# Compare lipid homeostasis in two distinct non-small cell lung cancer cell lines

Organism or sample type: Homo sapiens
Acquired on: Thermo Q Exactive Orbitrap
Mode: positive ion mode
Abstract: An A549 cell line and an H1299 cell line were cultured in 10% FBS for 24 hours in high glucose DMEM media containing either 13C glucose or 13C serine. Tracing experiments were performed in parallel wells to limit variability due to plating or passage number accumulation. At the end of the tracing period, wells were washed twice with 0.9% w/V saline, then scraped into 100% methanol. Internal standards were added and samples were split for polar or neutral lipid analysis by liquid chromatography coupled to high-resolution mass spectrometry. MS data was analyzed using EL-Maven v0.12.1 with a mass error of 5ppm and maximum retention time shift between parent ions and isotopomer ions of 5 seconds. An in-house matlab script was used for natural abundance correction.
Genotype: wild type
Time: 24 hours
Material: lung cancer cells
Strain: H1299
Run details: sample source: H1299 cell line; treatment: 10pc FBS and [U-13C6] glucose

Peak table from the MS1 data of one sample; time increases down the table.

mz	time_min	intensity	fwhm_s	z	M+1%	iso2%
546.546	13.41	2.2e6	5	-	-	-
529.539	13.41	2.1e6	5	-	-	-
552.566	13.41	2.0e6	5	-	-	-
739.647	13.41	1.7e6	6	-	-	-
536.562	13.41	1.5e6	5	1	49	-
527.532	13.41	1.3e6	5	-	-	-
545.543	13.41	8.1e5	5	-	-	-
716.612	13.41	7.8e5	5	1	58	-
558.586	13.41	7.5e5	5	-	-	-
556.579	13.41	6.8e5	4	-	-	-
853.795	13.41	6.0e5	14	-	-	-
525.526	13.41	5.9e5	4	-	-	-
562.600	13.41	5.1e5	5	-	-	-
542.533	13.41	4.6e5	4	1	57	-
560.501	13.41	4.3e5	4	-	-	-
1559.173	13.41	3.9e5	4	1	95	-
864.832	13.41	3.6e5	10	-	-	-
789.640	13.41	3.1e6	6	1	47	42
780.612	13.41	2.8e6	6	-	-	-
848.647	13.41	2.0e6	6	-	-	-
547.549	13.41	1.3e6	5	-	-	-
743.646	13.41	1.1e6	5	-	-	-
538.569	13.41	9.8e5	5	-	-	-
842.591	13.41	9.8e5	9	-	-	-
554.572	13.41	8.0e5	5	1	49	-
752.570	13.41	6.0e5	8	-	-	-
880.886	13.41	5.5e5	14	-	-	-
564.607	13.41	3.7e5	3	-	-	-
551.503	13.41	3.2e5	2	-	-	-
812.557	13.41	3.1e5	4	-	-	-
820.584	13.42	2.4e6	5	1	48	13
793.585	13.42	1.4e6	5	-	-	-
908.617	13.42	8.9e5	5	1	61	74
755.581	13.42	7.5e5	9	-	-	-
868.846	13.42	3.4e5	21	-	-	-
733.547	13.43	1.9e6	4	-	-	-
793.556	13.43	1.7e6	6	-	-	-
911.626	13.43	1.1e6	5	1	71	83
706.574	13.43	6.6e5	5	-	-	-
668.618	13.43	5.9e5	7	1	64	-
